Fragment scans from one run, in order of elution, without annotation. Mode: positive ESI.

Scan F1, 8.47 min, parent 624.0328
- TALL, over 33%: 622.029
- MEDIUM, 8 to 33%: 540.005
- SHORT, up to 8%: 477.987; 558.014; 393.969; 475.991; 455.985; 624.031; 415.971; 413.975

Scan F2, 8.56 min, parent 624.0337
- TALL, over 33%: 622.029
- MEDIUM, 8 to 33%: 540.006
- SHORT, up to 8%: 477.988; 558.013; 475.992; 393.969; 455.986; 624.032; 541.007; 413.976; 415.970

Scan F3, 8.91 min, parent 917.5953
- TALL, over 33%: 339.289; 438.296; 266.280; 480.307
- MEDIUM, 8 to 33%: 462.297; 340.289; 439.284; 622.035; 420.295; 481.311; 159.090; 274.092; 234.127; 341.290

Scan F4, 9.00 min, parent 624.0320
- TALL, over 33%: 622.029
- MEDIUM, 8 to 33%: 540.005
- SHORT, up to 8%: 558.015; 477.988; 475.992; 393.969; 455.986; 413.975; 624.032

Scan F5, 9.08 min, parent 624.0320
- TALL, over 33%: 622.029
- MEDIUM, 8 to 33%: 540.005
- SHORT, up to 8%: 477.989; 558.016; 393.969; 475.992; 455.986; 624.034; 413.976; 331.953

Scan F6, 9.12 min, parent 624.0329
- TALL, over 33%: 622.030
- MEDIUM, 8 to 33%: 540.005
- SHORT, up to 8%: 477.988; 558.015; 475.991; 624.031; 393.970; 455.987; 413.976

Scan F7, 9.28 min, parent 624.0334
- TALL, over 33%: 622.029
- MEDIUM, 8 to 33%: 540.005
- SHORT, up to 8%: 477.988; 558.015; 393.968; 455.986; 475.993; 624.033

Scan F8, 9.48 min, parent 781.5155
- TALL, over 33%: 781.515; 184.071
- SHORT, up to 8%: 301.134; 501.286; 472.792; 393.333; 410.222; 538.725; 145.057; 202.074; 725.760; 129.100; 169.095; 525.114

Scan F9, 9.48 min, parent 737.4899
- TALL, over 33%: 737.490
- SHORT, up to 8%: 185.084; 301.133; 102.050; 265.155; 240.097; 292.683; 478.058; 136.063; 132.065; 226.145; 242.083; 584.821; 203.084

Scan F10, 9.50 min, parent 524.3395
- TALL, over 33%: 184.062
- MEDIUM, 8 to 33%: 104.101; 524.338; 341.285
- SHORT, up to 8%: 124.992; 185.065; 506.329; 342.287; 258.093; 154.999; 301.123; 105.103

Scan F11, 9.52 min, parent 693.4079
- TALL, over 33%: 693.409
- SHORT, up to 8%: 110.058; 129.093; 301.106; 359.954; 559.990; 226.139; 124.065; 149.087; 276.146; 497.137; 485.747; 510.967; 341.235

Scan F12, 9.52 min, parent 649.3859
- TALL, over 33%: 649.387
- MEDIUM, 8 to 33%: 184.056
- SHORT, up to 8%: 327.130; 109.056; 110.062; 485.979; 527.092; 441.013; 413.800; 427.390; 446.994; 477.820; 647.088; 647.296

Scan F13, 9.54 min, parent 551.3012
- TALL, over 33%: 551.300
- MEDIUM, 8 to 33%: 184.054; 366.416; 76.887; 461.212; 244.973; 369.776; 464.167
- SHORT, up to 8%: 224.159; 410.777; 163.123; 316.975; 353.889; 370.977

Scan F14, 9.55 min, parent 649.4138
- TALL, over 33%: 649.415
- MEDIUM, 8 to 33%: 184.064
- SHORT, up to 8%: 286.099; 453.293; 372.736; 307.143; 485.124; 278.956; 319.165; 553.130; 187.140; 498.454; 580.625; 221.025

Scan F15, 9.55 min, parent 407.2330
- TALL, over 33%: 169.017; 112.994
- MEDIUM, 8 to 33%: 170.019; 92.118; 94.988
- SHORT, up to 8%: 172.909; 184.064; 200.049; 203.049; 172.983; 402.741; 360.845; 136.989; 168.822

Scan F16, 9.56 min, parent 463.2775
- TALL, over 33%: 463.277
- MEDIUM, 8 to 33%: 156.067
- SHORT, up to 8%: 294.299; 215.081; 378.176; 407.121; 269.859; 241.042; 337.141; 358.150; 392.791; 135.918; 384.733; 238.046

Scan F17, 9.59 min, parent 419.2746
- TALL, over 33%: 419.275
- SHORT, up to 8%: 293.133; 333.175; 313.198; 315.217; 312.277; 110.033; 142.058; 156.937; 379.263; 224.823; 374.940; 149.126; 307.305

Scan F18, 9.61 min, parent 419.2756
- TALL, over 33%: 419.275
- MEDIUM, 8 to 33%: 142.058; 297.207; 271.195; 395.172; 315.220; 293.138; 297.838
- SHORT, up to 8%: 147.120; 215.072; 139.027; 356.771; 217.900; 327.032

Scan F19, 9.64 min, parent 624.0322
- TALL, over 33%: 622.029
- MEDIUM, 8 to 33%: 540.005
- SHORT, up to 8%: 477.988; 558.013; 475.993; 455.986; 624.032; 393.969; 413.975

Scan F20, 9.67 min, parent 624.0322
- TALL, over 33%: 622.029
- MEDIUM, 8 to 33%: 540.004
- SHORT, up to 8%: 477.988; 558.015; 393.969; 475.991; 455.986; 413.974; 624.031

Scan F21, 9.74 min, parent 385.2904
- TALL, over 33%: 385.292
- MEDIUM, 8 to 33%: 339.219; 95.086; 116.977; 247.104; 114.095; 324.374; 148.990; 268.910; 345.230; 219.055; 147.992; 174.997; 338.036

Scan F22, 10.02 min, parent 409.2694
- TALL, over 33%: 169.026; 112.999
- MEDIUM, 8 to 33%: 151.015; 95.086
- SHORT, up to 8%: 115.075; 127.996; 139.988; 170.035; 110.046; 299.126; 401.865; 125.001; 179.195; 309.952

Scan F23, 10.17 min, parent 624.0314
- TALL, over 33%: 622.029
- MEDIUM, 8 to 33%: 540.005
- SHORT, up to 8%: 477.988; 558.016; 393.970; 475.993; 455.985; 624.032

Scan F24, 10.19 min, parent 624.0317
- TALL, over 33%: 622.029
- MEDIUM, 8 to 33%: 540.005
- SHORT, up to 8%: 477.988; 558.015; 393.970; 475.991; 455.986; 331.953; 413.975; 415.971; 624.034

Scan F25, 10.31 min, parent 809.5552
- TALL, over 33%: 809.556
- MEDIUM, 8 to 33%: 184.071; 208.141; 543.630; 129.136; 185.095; 352.220; 444.765; 322.201
- SHORT, up to 8%: 693.410; 129.102; 682.582; 100.972; 112.999

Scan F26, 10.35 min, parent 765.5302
- TALL, over 33%: 765.531
- MEDIUM, 8 to 33%: 184.071
- SHORT, up to 8%: 285.174; 763.614; 303.187; 366.044; 239.127; 157.137; 465.132; 173.049; 145.018; 95.051; 441.187; 136.075

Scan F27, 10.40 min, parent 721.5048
- TALL, over 33%: 721.504
- MEDIUM, 8 to 33%: 184.072
- SHORT, up to 8%: 170.006; 628.341; 439.128; 622.034; 180.945; 275.129; 335.742; 562.988; 606.726; 523.106; 248.936; 493.350

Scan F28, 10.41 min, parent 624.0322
- TALL, over 33%: 622.029
- MEDIUM, 8 to 33%: 540.005
- SHORT, up to 8%: 477.989; 558.015; 455.986; 393.968; 475.993; 415.972; 413.974; 624.033

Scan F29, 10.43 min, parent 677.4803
- TALL, over 33%: 677.479
- SHORT, up to 8%: 184.077; 507.105; 318.143; 380.027; 103.052; 255.188; 626.504; 476.068; 363.213; 454.430; 673.187; 133.085; 193.048

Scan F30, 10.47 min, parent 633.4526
- TALL, over 33%: 633.453
- SHORT, up to 8%: 545.370; 292.168; 356.219; 500.608; 619.350; 353.034; 209.014; 257.052; 539.578; 147.115; 367.907; 401.403; 531.414

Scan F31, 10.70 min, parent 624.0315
- TALL, over 33%: 622.029
- MEDIUM, 8 to 33%: 540.005
- SHORT, up to 8%: 477.987; 558.016; 475.993; 624.032; 393.969; 415.971; 455.984; 413.975

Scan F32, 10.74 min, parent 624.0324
- TALL, over 33%: 622.029
- MEDIUM, 8 to 33%: 540.006
- SHORT, up to 8%: 477.988; 475.993; 558.015; 393.971; 624.033; 541.007

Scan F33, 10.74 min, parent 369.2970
- TALL, over 33%: 369.297
- MEDIUM, 8 to 33%: 263.894; 113.967; 259.851; 264.874; 116.972; 121.104; 176.980; 173.013; 182.030; 156.977; 367.251; 127.991; 129.001

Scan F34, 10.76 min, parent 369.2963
- TALL, over 33%: 369.297
- MEDIUM, 8 to 33%: 357.240; 184.981; 238.915; 271.803; 141.069; 162.134; 190.867; 299.374; 140.987; 156.940; 160.008; 243.887; 284.103

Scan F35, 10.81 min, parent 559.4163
- TALL, over 33%: 559.415
- SHORT, up to 8%: 351.243; 166.086; 335.800; 140.998; 259.909; 539.998; 123.081; 353.228; 359.155; 425.289; 355.207; 311.136; 442.960

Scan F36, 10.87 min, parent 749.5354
- TALL, over 33%: 749.537; 184.072
- MEDIUM, 8 to 33%: 185.074; 159.074; 540.003; 557.792; 587.375; 189.887; 128.068; 422.314; 435.229; 566.937; 635.847; 329.235

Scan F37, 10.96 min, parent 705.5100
- TALL, over 33%: 705.508
- MEDIUM, 8 to 33%: 376.319; 184.074; 339.284; 377.316
- SHORT, up to 8%: 351.254; 335.168; 349.207; 95.113; 131.084; 135.078; 337.204; 414.240; 148.083

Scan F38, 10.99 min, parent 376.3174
- TALL, over 33%: 335.167; 376.317; 334.168; 333.152
- MEDIUM, 8 to 33%: 331.136; 351.153; 261.115; 185.007; 226.044; 174.989; 169.986; 269.081; 178.986; 170.999

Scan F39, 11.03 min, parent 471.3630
- TALL, over 33%: 471.364
- MEDIUM, 8 to 33%: 307.107; 363.172; 251.046
- SHORT, up to 8%: 305.083; 263.062; 336.230; 423.495; 170.025; 171.125; 166.089; 354.934; 359.849; 97.062

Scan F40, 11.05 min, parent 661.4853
- TALL, over 33%: 661.485
- SHORT, up to 8%: 393.449; 573.011; 334.163; 194.994; 163.115; 264.922; 600.698; 187.107; 191.012; 201.115; 330.662; 497.282; 519.283

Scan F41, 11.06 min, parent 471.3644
- TALL, over 33%: 471.365; 363.169
- MEDIUM, 8 to 33%: 251.046; 307.108
- SHORT, up to 8%: 352.156; 304.368; 177.017; 378.226; 192.957; 318.876; 381.717; 411.126; 419.236; 318.160

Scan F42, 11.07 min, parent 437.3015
- TALL, over 33%: 169.025; 112.998
- MEDIUM, 8 to 33%: 127.989; 363.228; 188.998; 273.094; 116.992; 271.871; 135.928; 198.149; 224.123; 385.330; 125.160; 155.992

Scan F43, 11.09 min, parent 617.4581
- TALL, over 33%: 617.458; 540.004
- MEDIUM, 8 to 33%: 558.012; 475.991; 331.960; 393.972; 477.989; 413.978; 415.975; 455.983; 290.919
- SHORT, up to 8%: 287.939; 274.933; 267.939

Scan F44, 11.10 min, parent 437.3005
- TALL, over 33%: 169.025; 113.000
- MEDIUM, 8 to 33%: 159.970; 173.018; 94.989; 240.090; 240.913; 201.008; 280.849; 177.965; 113.033; 155.985; 113.980; 112.974

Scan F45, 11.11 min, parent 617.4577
- TALL, over 33%: 617.457
- MEDIUM, 8 to 33%: 540.007; 393.972; 455.986; 558.011
- SHORT, up to 8%: 475.990; 477.991; 391.976; 288.940; 353.957; 477.151; 351.963; 415.968; 352.937

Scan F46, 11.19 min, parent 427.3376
- TALL, over 33%: 427.337
- SHORT, up to 8%: 328.929; 139.079; 150.032; 213.890; 151.011; 338.724; 340.816; 306.814; 167.002; 312.189; 425.280; 215.886; 104.106

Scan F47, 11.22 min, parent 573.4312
- TALL, over 33%: 573.432
- SHORT, up to 8%: 346.065; 144.076; 363.180; 271.043; 490.007; 197.026; 240.940; 543.421; 553.453; 287.942; 335.152; 378.752; 403.029

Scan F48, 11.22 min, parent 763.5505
- TALL, over 33%: 184.072; 763.554
- MEDIUM, 8 to 33%: 185.073
- SHORT, up to 8%: 577.516; 707.497; 602.004; 337.171; 479.330; 544.005; 443.249; 656.431; 760.632; 104.120; 264.217

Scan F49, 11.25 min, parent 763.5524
- TALL, over 33%: 763.554; 184.073
- MEDIUM, 8 to 33%: 185.074
- SHORT, up to 8%: 186.073; 465.874; 577.516; 184.111; 278.158; 741.949; 365.303; 623.536; 340.798; 185.019; 258.075

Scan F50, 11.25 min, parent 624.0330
- TALL, over 33%: 622.029
- MEDIUM, 8 to 33%: 540.005
- SHORT, up to 8%: 558.014; 477.988; 475.992; 455.988; 624.031; 393.971; 415.971; 413.975

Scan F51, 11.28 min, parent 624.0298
- TALL, over 33%: 622.026
- MEDIUM, 8 to 33%: 540.004
- SHORT, up to 8%: 477.985; 558.012; 475.992; 624.031; 393.968; 455.985

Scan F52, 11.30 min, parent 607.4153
- TALL, over 33%: 351.219; 310.156; 311.160; 347.182; 329.170; 184.014; 170.000; 188.010; 309.147
- MEDIUM, 8 to 33%: 141.969; 159.977; 352.223; 142.007; 301.203

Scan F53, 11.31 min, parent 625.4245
- TALL, over 33%: 622.020; 623.022
- MEDIUM, 8 to 33%: 539.996
- SHORT, up to 8%: 540.999; 477.981; 331.949; 393.963; 558.010; 475.985; 413.970; 478.982; 311.944; 455.982; 290.922

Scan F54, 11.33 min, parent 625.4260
- TALL, over 33%: 622.019; 623.021
- MEDIUM, 8 to 33%: 539.997; 477.982
- SHORT, up to 8%: 475.986; 558.009; 393.963; 540.998; 413.969; 455.981; 478.983; 351.954; 269.930; 415.964

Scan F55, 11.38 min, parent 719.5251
- TALL, over 33%: 719.526
- MEDIUM, 8 to 33%: 184.074
- SHORT, up to 8%: 429.719; 453.282; 105.978; 120.076; 247.117; 589.550; 379.127; 408.129; 179.081; 304.919; 309.176; 411.832

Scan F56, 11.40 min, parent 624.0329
- TALL, over 33%: 622.029
- MEDIUM, 8 to 33%: 540.005
- SHORT, up to 8%: 477.989; 558.014; 475.993; 393.969; 455.988; 624.034; 413.977; 331.952; 541.008

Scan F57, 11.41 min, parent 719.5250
- TALL, over 33%: 719.525; 184.072
- MEDIUM, 8 to 33%: 307.148; 422.056; 169.030; 622.051; 674.367; 709.359; 341.113; 304.160; 381.299; 162.041; 601.561; 335.130

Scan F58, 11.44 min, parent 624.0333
- TALL, over 33%: 622.029
- MEDIUM, 8 to 33%: 540.005
- SHORT, up to 8%: 477.989; 558.016; 393.970; 475.993; 455.987; 624.033

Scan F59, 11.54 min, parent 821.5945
- TALL, over 33%: 821.596
- SHORT, up to 8%: 184.074; 154.089; 146.095; 268.930; 156.074; 133.005; 420.481; 157.094; 170.055; 607.097; 518.121; 396.994; 653.349

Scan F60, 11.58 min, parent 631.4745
- TALL, over 33%: 631.475
- SHORT, up to 8%: 354.192; 336.176; 238.065; 252.079; 269.076; 155.988; 136.064; 337.178; 256.075; 307.912; 356.191; 355.189; 510.233

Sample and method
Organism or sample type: Homo sapiens
MS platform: maXis
Run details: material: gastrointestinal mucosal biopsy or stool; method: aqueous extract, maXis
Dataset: Human dataset
